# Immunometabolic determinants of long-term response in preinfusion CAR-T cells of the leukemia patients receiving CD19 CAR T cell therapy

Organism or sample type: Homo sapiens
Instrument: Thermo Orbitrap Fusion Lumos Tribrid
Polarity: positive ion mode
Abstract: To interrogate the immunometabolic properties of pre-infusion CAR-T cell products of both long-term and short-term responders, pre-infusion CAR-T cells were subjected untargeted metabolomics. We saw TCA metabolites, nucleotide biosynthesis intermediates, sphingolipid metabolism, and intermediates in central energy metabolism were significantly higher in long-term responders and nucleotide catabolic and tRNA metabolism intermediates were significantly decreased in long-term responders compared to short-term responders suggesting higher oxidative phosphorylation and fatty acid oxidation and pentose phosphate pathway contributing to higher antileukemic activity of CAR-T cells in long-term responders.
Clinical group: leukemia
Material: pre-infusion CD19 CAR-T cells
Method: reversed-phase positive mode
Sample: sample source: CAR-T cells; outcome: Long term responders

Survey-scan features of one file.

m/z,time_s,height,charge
130.050,802,4.1e5,-
462.147,803,3.9e5,1
139.050,804,2.9e5,-
130.050,805,4.2e5,-
130.008,806,7.3e5,-
111.055,806,3.1e5,-
125.036,807,4.6e5,-
131.052,807,2.7e5,-
113.034,808,4.7e5,-
120.024,808,4.3e5,-
137.132,808,5.6e5,-
123.117,808,1.7e5,-
114.055,810,4.3e5,-
113.034,810,4.9e5,-
126.055,810,4.4e5,-
167.090,810,2.0e5,-
124.039,811,5.2e5,-
115.087,811,4.9e5,-
131.052,811,3.0e5,-
130.050,812,4.6e5,-
128.951,813,8.1e5,-
130.008,813,7.1e5,-
120.024,814,4.3e5,-
114.055,814,4.5e5,-
129.066,814,4.1e5,-
113.034,817,5.0e5,-
125.036,817,4.5e5,-
120.024,818,4.1e5,-
126.055,818,4.5e5,-
113.034,819,5.0e5,-
115.086,819,4.9e5,-
113.107,820,6.0e5,-
139.982,820,1.2e6,-
178.282,820,1.6e5,-
114.055,821,4.4e5,-
181.159,821,2.0e5,-
137.132,823,6.4e5,-
113.107,823,5.5e5,-
125.036,823,4.4e5,-
244.246,824,1.9e5,-
114.055,825,4.5e5,-
270.251,826,1.6e5,-
115.086,826,4.7e5,-
178.285,826,2.2e5,-
130.008,827,6.4e5,-
137.071,827,2.0e5,-
129.066,827,4.5e5,-
113.964,828,1.5e6,-
137.065,828,3.3e5,-
113.034,829,5.2e5,-
159.969,830,5.5e5,-
138.055,830,2.5e5,-
113.964,831,1.4e6,-
125.986,831,5.1e5,-
169.097,831,1.7e5,-
131.052,833,3.0e5,-
123.117,833,2.2e5,-
125.036,834,4.7e5,-
113.964,834,1.4e6,-
137.132,834,7.7e5,-
130.050,834,5.7e5,-
113.034,834,5.5e5,-
170.081,835,4.0e5,-
270.242,835,4.1e5,1
139.963,836,1.9e5,-
128.951,837,6.5e5,-
125.036,837,4.4e5,-
137.132,837,7.0e5,-
115.087,838,4.8e5,-
242.202,838,2.5e5,-
143.070,838,1.7e5,-
113.034,839,5.4e5,-
171.101,839,1.6e5,-
137.132,840,6.8e5,-
130.050,841,5.4e5,-
135.945,841,4.7e5,-
114.055,841,4.4e5,-
113.034,841,5.6e5,-
113.107,842,5.7e5,-
126.055,842,4.9e5,-
157.097,842,3.9e5,-
115.086,843,4.7e5,-
130.050,843,5.2e5,-
135.945,843,5.0e5,-
184.986,843,2.4e5,-
473.443,844,1.6e5,-
137.132,844,7.5e5,-
200.972,844,4.6e5,-
178.283,844,3.0e5,-
111.055,846,3.7e5,-
113.107,846,5.8e5,-
114.055,846,5.1e5,-
115.075,846,1.6e5,-
113.964,847,1.4e6,-
124.039,847,5.6e5,-
593.158,847,2.0e5,-
167.055,847,4.5e5,-
130.050,848,5.2e5,-
157.061,848,2.0e5,-
141.066,848,7.5e5,-
130.008,848,6.4e5,-
139.050,848,3.6e5,-
122.019,848,2.5e5,-
143.034,848,2.2e5,-
143.082,849,1.3e6,-
126.136,849,1.9e5,-
130.050,850,5.3e5,-
116.071,850,2.5e5,-
126.055,851,5.5e5,-
390.112,851,1.9e5,-
139.982,852,1.1e6,-
137.132,852,8.0e5,-
130.008,852,5.6e5,-
129.066,853,4.9e5,-
115.086,853,4.6e5,-
144.066,853,2.9e5,-
171.138,853,2.5e5,-
141.091,853,2.2e5,-
113.023,853,1.9e5,-
125.036,854,4.9e5,-
111.044,854,1.7e5,-
113.060,855,2.4e5,-
197.154,855,2.4e5,-
199.169,856,7.4e5,-
132.065,856,4.1e5,-
448.118,856,1.6e5,-
139.982,856,1.1e6,-
128.951,856,5.5e5,-
125.986,856,4.6e5,-
128.019,856,3.1e5,-
150.014,856,1.9e5,-
167.081,856,1.6e5,-
124.039,857,5.9e5,-
130.050,857,5.2e5,-
126.055,857,4.9e5,-
171.076,857,3.6e5,-
169.086,857,2.4e5,-
519.139,857,7.4e5,-
125.036,857,5.3e5,-
389.112,858,5.8e5,-
143.107,859,1.6e5,-
124.059,859,1.6e5,-
115.087,860,4.9e5,-
135.945,860,5.7e5,-
129.066,860,4.8e5,-
139.075,860,2.9e5,-
159.076,860,1.9e5,-
268.978,861,5.6e5,-
107.950,861,2.2e5,-
331.002,861,2.2e5,-
286.989,861,2.0e5,-
160.116,861,1.7e5,-
139.982,862,1.0e6,-
113.964,863,1.2e6,-
257.193,865,1.7e5,-
137.132,865,8.1e5,-
113.034,865,6.4e5,-
163.940,865,4.0e5,-
520.139,866,3.5e5,-
109.101,866,3.4e5,-
183.174,866,1.8e5,-
130.008,866,5.7e5,-
178.284,866,3.2e5,-
115.050,867,3.5e5,-
153.066,867,2.4e5,-
224.068,867,1.6e5,-
157.086,867,1.6e5,-
255.232,868,1.6e5,-
169.122,869,1.7e5,-
329.005,869,5.9e5,-
130.050,869,5.9e5,-
113.034,869,5.7e5,-
131.052,869,2.8e5,-
129.127,869,2.0e5,-
169.061,869,1.6e5,-
352.340,869,1.6e5,-
116.107,869,1.6e5,-
281.051,870,1.3e6,-
145.097,870,3.3e5,-
137.132,872,8.0e5,-
113.107,872,5.8e5,-
283.030,872,5.8e5,-
126.055,872,4.7e5,-
375.078,872,2.4e5,-
107.086,872,2.3e5,-
155.070,872,2.0e5,-
125.060,872,2.0e5,-
299.079,872,5.5e5,-
235.169,872,3.1e5,-
121.101,872,1.8e5,-
125.036,873,5.0e5,-
358.068,873,6.6e5,-
123.117,874,2.5e5,-
135.117,874,2.4e5,-
127.075,874,2.1e5,-
327.008,875,5.7e5,-
153.127,875,9.4e5,-
429.089,875,5.2e5,-
125.986,875,4.7e5,-
145.068,875,4.2e5,-
